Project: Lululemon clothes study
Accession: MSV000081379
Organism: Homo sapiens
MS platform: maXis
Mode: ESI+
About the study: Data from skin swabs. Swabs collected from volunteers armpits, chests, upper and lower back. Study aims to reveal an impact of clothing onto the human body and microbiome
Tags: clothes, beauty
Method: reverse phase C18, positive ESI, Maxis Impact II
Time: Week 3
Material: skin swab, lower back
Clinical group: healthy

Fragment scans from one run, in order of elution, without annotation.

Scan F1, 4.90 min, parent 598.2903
596.3347:61
549.3091:55
509.2458:73
416.2476:54
414.2348:54
409.2144:54
409.1788:100
388.2060:61
382.2608:50
369.1754:62
351.2349:62
348.3409:54
344.1535:59
327.1059:55
325.1854:50
315.1512:50
312.1498:54
309.1663:52
309.1312:88
305.2082:61
277.1403:54
272.2526:89
271.1360:62
267.1129:61
261.1141:54
255.2456:54
249.1200:71
227.1257:54
211.1095:50
189.1104:77
165.0869:57
163.0768:52
125.0920:57
125.0653:68
98.9878:52
93.0715:79

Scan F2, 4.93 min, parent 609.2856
609.2926:100
607.3156:72
606.3200:35
593.3365:24
539.2460:24
451.2670:25
448.2810:25
437.2186:32
423.2059:27
417.2030:23
409.1798:28
397.2156:27
351.2173:24
349.0252:31
348.9880:25
332.0916:24
308.1376:40
307.1177:28
303.1173:25
277.1404:35
230.2547:23
227.1257:26
227.0957:30
209.1235:28
209.0918:30
193.1244:24
184.0996:31
183.1200:27
183.0877:30
175.0983:22
171.0974:24
149.0806:24
123.1176:28
119.0897:26
97.0654:23
95.0881:30

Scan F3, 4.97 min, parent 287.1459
287.1465:8
285.2902:7
279.1612:8
278.2569:9
271.1834:6
271.1277:6
269.1180:8
268.1845:6
259.1723:5
254.0744:4
251.1593:6
241.2325:6
240.2283:8
240.1758:8
232.1032:11
229.0822:8
227.1962:6
207.2085:14
202.0523:9
201.0527:7
168.1086:6
167.1082:6
167.0671:6
155.0864:7
141.0925:9
139.1149:6
127.0724:10
121.1010:3
116.1173:3
115.0660:7
114.0629:13
113.0837:8
113.0592:100
95.0855:9
79.0407:4

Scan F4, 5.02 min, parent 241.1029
241.1056:100
234.1260:21
232.1100:17
225.1514:18
224.1604:17
223.1746:9
218.0662:31
214.1084:20
189.1563:17
183.1329:14
177.1644:23
171.1151:17
141.1237:20
137.0956:25
123.1149:11
123.0774:18
117.0897:18
113.0587:65
99.0866:22
97.1004:16

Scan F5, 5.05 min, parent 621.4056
619.3738:100
617.9120:37
605.3850:35
559.3280:42
540.0051:53
528.3313:48
527.3476:34
489.3414:34
489.2798:39
477.2772:35
477.2452:48
457.2253:41
452.2471:43
449.0605:45
395.1853:41
380.1682:47
363.1841:35
352.1791:39
333.2133:34
331.1952:35
320.2050:40
274.2234:55
269.2010:39
255.1183:35
245.1436:47
232.1286:37
229.1888:35
227.9303:37
213.1627:42
211.1409:48
171.1075:40
163.0358:46
152.0419:37
151.0832:37
121.0994:41
95.0853:49

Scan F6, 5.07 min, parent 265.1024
265.1039:100
248.1934:7
247.1574:10
243.0965:6
229.1770:7
224.9936:9
189.1568:4
185.1276:10
180.0766:9
177.1198:8
165.1712:9
158.1052:8
155.1468:11
139.1110:9
83.0858:11

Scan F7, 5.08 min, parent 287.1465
285.2372:2
285.2036:5
285.1464:7
271.2188:10
270.2439:7
270.2177:10
269.2169:8
269.0797:4
268.2618:7
253.2886:5
251.2042:9
240.2344:8
235.2059:13
233.1944:5
217.1907:7
215.1645:7
205.1902:5
203.0790:7
195.0964:6
189.1125:9
188.0787:4
181.0823:5
175.0318:6
167.1062:7
155.1042:10
141.0859:8
137.1306:10
114.0667:10
113.1540:5
113.0596:100
107.0899:8
99.0449:8
81.0704:8

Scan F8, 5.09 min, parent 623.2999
623.3042:100
621.4051:5
620.3461:6
604.2012:4
567.3555:4
556.3325:4
551.3535:4
508.2738:6
494.7166:4
437.2136:5
436.1965:5
435.1961:19
415.2249:5
398.2310:5
391.2318:5
386.1395:4
359.2208:4
351.1874:5
313.2333:4
313.1840:5
310.0026:5
295.1839:4
291.1977:4
290.0095:4
284.1150:4
245.9389:5
245.1369:4
227.1286:5
226.2224:4
211.0882:5
209.0834:9
192.0652:4
175.1134:4
123.0325:5
101.0607:6
99.0455:5

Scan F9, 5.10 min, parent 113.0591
113.0590:100
113.0290:30

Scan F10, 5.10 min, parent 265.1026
265.1032:100
257.2146:11
249.1284:23
228.1373:17
219.2116:20
218.0602:20
215.1148:22
203.1187:21
190.0776:28
189.1562:16
180.1001:20
169.1020:25
133.0683:22
119.0696:16
113.0575:17
85.0631:27
78.9489:5

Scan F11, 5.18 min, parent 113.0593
113.0598:100
97.9521:24

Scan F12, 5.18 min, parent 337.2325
337.2342:100
335.2172:12
335.1801:7
326.6804:13
319.2267:6
318.2161:6
305.1867:4
303.1861:13
301.2127:8
301.1747:6
301.0952:10
295.1296:7
291.1947:6
290.2101:6
281.0690:6
272.1366:12
271.1716:8
271.1322:12
267.1920:8
259.1703:11
248.1993:5
243.0496:7
242.1532:10
227.0592:8
223.0589:6
221.1120:9
209.1000:7
208.1364:6
207.1378:8
169.0842:8
155.1417:9
153.0922:7
151.1175:9
135.0770:9
123.1173:7

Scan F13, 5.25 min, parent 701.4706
666.4540:6
649.3762:5
514.2261:4
499.2534:4
471.2332:5
456.3601:4
452.1665:5
435.2451:4
427.3211:4
395.3546:4
394.3110:33
393.3069:100
389.1622:4
387.2357:4
371.3213:13
366.0771:4
337.3220:5
336.3039:12
335.2992:16
291.2378:5
290.2440:10
290.2186:5
269.2604:8
268.2621:39
268.2275:5
249.1377:5
243.1266:4
215.1789:5
213.1214:6
211.0883:5
203.1668:4
177.0885:5
169.0752:4
161.0934:4
159.1003:4
125.1026:5

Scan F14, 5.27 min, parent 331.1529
331.1541:33
326.1727:8
301.1641:11
296.2061:11
279.2287:7
278.2246:8
277.2170:9
269.2715:8
268.2574:7
266.2063:7
255.0699:9
254.1960:9
252.0067:9
241.2120:7
221.1503:8
211.1667:9
191.1611:7
185.0866:8
181.1199:9
177.1247:7
175.1530:9
173.1182:7
169.1229:7
166.9989:15
165.1376:7
161.1265:7
150.9827:14
149.0573:12
148.9872:100
139.1097:8
137.0770:9
133.1029:9
133.0869:8
130.9862:9
121.1034:8
117.0897:9

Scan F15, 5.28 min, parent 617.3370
601.3398:8
599.3441:13
596.3898:7
583.3550:9
525.2911:8
515.2524:8
429.2546:8
377.2341:7
333.1548:7
318.3045:9
309.1710:10
281.1989:7
277.1793:8
259.1444:8
255.1780:8
249.1412:7
240.1243:7
221.1384:7
213.1683:7
211.1407:7
207.1376:7
207.0803:9
184.1742:14
183.1736:100
175.0898:7
171.1021:7
165.1657:9
163.1195:11
161.0911:11
149.0947:7
123.1238:8
109.0996:11
97.0671:7
95.0842:7
95.0489:9
83.0493:7

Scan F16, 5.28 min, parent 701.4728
699.4247:14
699.3736:17
664.4131:12
596.3607:13
547.2883:14
522.3331:14
511.3282:13
469.3466:17
397.2343:15
394.3079:30
393.3057:100
393.2329:16
381.2325:16
371.3191:22
359.1644:13
336.3101:13
335.3014:18
299.1542:13
291.1978:12
290.2450:29
268.2600:35
263.1438:16
257.1574:12
249.1129:12
244.1372:13
243.1767:13
227.1250:18
221.1255:16
213.1305:14
184.0755:12
174.1240:13
164.1079:12
138.1376:12
109.1274:13
105.0676:15
104.1084:12

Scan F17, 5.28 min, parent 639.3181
636.3820:9
622.3349:8
604.3679:8
583.3694:9
567.3910:8
498.1956:8
450.2002:10
443.2803:8
423.2067:8
417.1977:9
415.2678:9
415.2191:9
394.2511:9
353.1361:9
335.2209:13
334.1479:9
333.1499:13
332.1533:29
331.1550:100
277.2124:8
241.1128:8
209.1056:9
204.1077:9
199.1114:8
191.1088:8
183.0952:9
181.1226:8
177.1221:8
167.1037:9
166.9987:28
148.9870:60
148.9652:8
133.0845:8
107.0859:8
105.0717:8
85.0668:8

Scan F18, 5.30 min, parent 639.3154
637.3221:10
620.3887:8
619.3772:6
585.3044:6
518.2990:6
460.3127:6
437.1912:6
383.2530:7
341.1921:6
335.2155:8
333.1589:7
332.1555:19
331.1521:100
326.1654:6
315.1925:6
311.2381:5
309.1277:10
300.1625:7
299.2213:6
296.2215:7
245.2211:6
223.1478:6
215.1265:6
211.1348:6
202.1691:7
201.1284:6
191.1032:5
177.0902:7
173.1216:5
164.1461:7
150.9842:7
148.9865:32
127.0705:6
123.1149:7
111.0781:6
95.0838:13

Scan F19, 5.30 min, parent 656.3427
654.3461:8
638.3590:10
619.3892:9
543.3074:9
491.1314:12
473.1203:10
467.2605:10
383.1585:18
365.1312:22
343.2810:10
333.1472:8
332.1631:28
331.1546:100
326.6799:9
308.9587:12
290.9497:16
281.1353:9
275.1584:9
257.1413:9
239.1684:8
239.1271:10
227.1639:11
227.1225:9
220.9843:8
213.0722:9
197.0987:9
167.1052:9
166.9969:10
153.1314:9
148.9847:17
136.1204:8
117.0904:17
111.1064:10
99.0469:8
95.0877:16
95.0722:8

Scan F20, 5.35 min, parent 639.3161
637.3422:11
637.3130:9
605.3917:9
567.2487:8
563.3424:7
523.2529:8
469.2387:8
413.2938:8
405.3205:8
397.1708:8
379.1938:8
377.2573:8
376.2446:8
354.1324:8
341.2512:8
335.2197:26
335.1957:9
333.1497:10
332.1556:16
331.1541:100
330.9738:7
306.1543:8
255.1081:8
241.1159:7
227.1160:7
225.1566:7
213.1043:10
207.1376:8
187.1160:8
175.1109:7
171.1021:9
168.9831:8
166.9956:16
149.9933:9
148.9873:43
135.0815:10

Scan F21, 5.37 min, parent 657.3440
640.3307:16
637.3902:15
473.2650:23
473.1178:20
469.2445:15
451.1558:18
415.2278:16
413.2575:15
406.2232:14
368.1649:13
365.1339:19
353.1446:15
345.3179:13
344.3122:100
344.2810:14
340.1038:25
339.1107:50
338.1071:44
337.1042:19
331.1535:38
326.3033:27
309.2943:13
308.2941:17
290.9499:13
287.2152:13
257.1457:25
239.1311:20
229.1615:13
227.1259:53
212.1258:14
211.1118:13
178.0776:15
148.9906:13
135.0746:26
117.0925:25
93.0674:13

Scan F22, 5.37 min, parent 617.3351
599.3409:39
537.2947:26
487.2903:23
469.0492:23
467.7087:28
460.1935:25
452.2393:25
451.0330:29
417.2385:34
401.2214:24
353.1363:26
351.1780:25
347.1591:25
337.1003:42
331.1511:25
299.1542:28
298.1581:25
292.0992:23
291.1722:24
271.1714:28
253.1811:24
249.1382:24
249.0439:30
243.1861:25
227.1288:29
221.1118:25
217.1615:27
209.1517:29
189.1154:34
187.1433:26
184.1814:50
183.1738:100
167.1115:25
111.0813:31
97.1024:31
93.0693:30

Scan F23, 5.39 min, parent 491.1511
477.1159:2
476.1130:5
475.1690:2
475.1040:27
471.2852:2
453.3193:3
425.3270:2
389.0878:6
372.0945:3
371.0787:6
353.0652:2
345.0633:5
336.0921:3
335.1015:12
334.0968:100
334.0560:2
331.1872:2
315.1888:2
311.2414:2
285.0613:4
282.0861:2
267.0477:5
249.0379:4
241.1389:2
217.0263:2
215.0195:4
197.0114:4
189.1707:2
187.0041:2
179.9879:2
164.1409:2
160.9902:5
150.0647:3
149.0588:18
106.0392:2
105.0337:13

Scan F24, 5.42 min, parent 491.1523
489.3404:3
489.2872:2
477.1119:4
476.1135:2
475.1082:15
389.0858:6
371.1433:2
371.0794:9
345.0651:3
336.0898:5
335.1001:12
334.8687:3
334.2484:3
334.1442:2
334.0960:100
327.0557:3
314.7718:3
311.1536:2
296.1974:2
285.0638:4
273.0742:6
267.0504:6
252.1709:2
249.0421:3
227.1248:2
223.0078:3
215.0208:8
197.0140:3
161.0105:2
160.9896:6
150.0623:2
149.0593:17
125.0938:2
119.0892:2
106.0362:4
105.0346:11

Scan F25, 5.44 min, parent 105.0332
105.0333:100
84.2533:3

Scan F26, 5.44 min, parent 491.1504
477.3187:12
475.0963:17
457.2547:13
455.3446:14
435.2375:16
415.3084:12
389.1014:13
371.0777:33
363.0751:12
345.0570:19
336.1057:18
335.1016:37
334.0962:100
333.1585:26
333.1294:12
327.0474:14
303.0783:13
297.2131:16
277.1893:13
268.0649:17
267.0544:14
259.1701:12
255.1844:12
237.1341:14
236.1263:14
219.1381:12
217.0295:14
209.0739:14
207.1348:23
184.0692:12
179.0036:13
171.0987:17
149.0596:32
113.0905:14
106.0375:14
105.0352:28

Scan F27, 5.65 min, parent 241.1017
241.1041:100
225.1810:16
224.2108:11
223.1684:15
222.2015:16
213.1447:10
205.1962:18
201.1875:14
193.1208:20
181.0795:14
154.1309:15
125.1071:12
123.0817:21
113.0945:7
113.0607:14
99.0825:15
97.1238:16
97.0689:15
93.0730:23

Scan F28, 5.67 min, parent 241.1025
241.1046:100
224.1814:34
224.1069:17
223.1700:27
199.0215:17
183.1330:22
164.0747:20
113.0587:33
107.0838:22
97.9658:19
97.1122:21

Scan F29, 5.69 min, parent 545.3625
545.3642:100
543.3190:11
542.8407:8
542.3322:8
542.2917:8
530.3348:9
528.3600:8
504.3342:8
503.3188:14
496.2612:11
449.0699:9
423.1836:12
419.2598:10
387.2237:8
368.1546:10
341.2375:8
337.2395:9
337.0973:8
335.1472:8
315.2291:9
287.1512:9
281.1631:16
281.1397:9
273.1599:8
261.1496:8
231.1138:9
227.1288:13
209.1466:9
201.1489:8
167.1097:9
151.1154:9
150.1036:11
138.1381:9
129.1040:8
127.1137:8
110.0660:9

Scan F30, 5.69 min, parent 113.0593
113.0951:31
113.0591:100
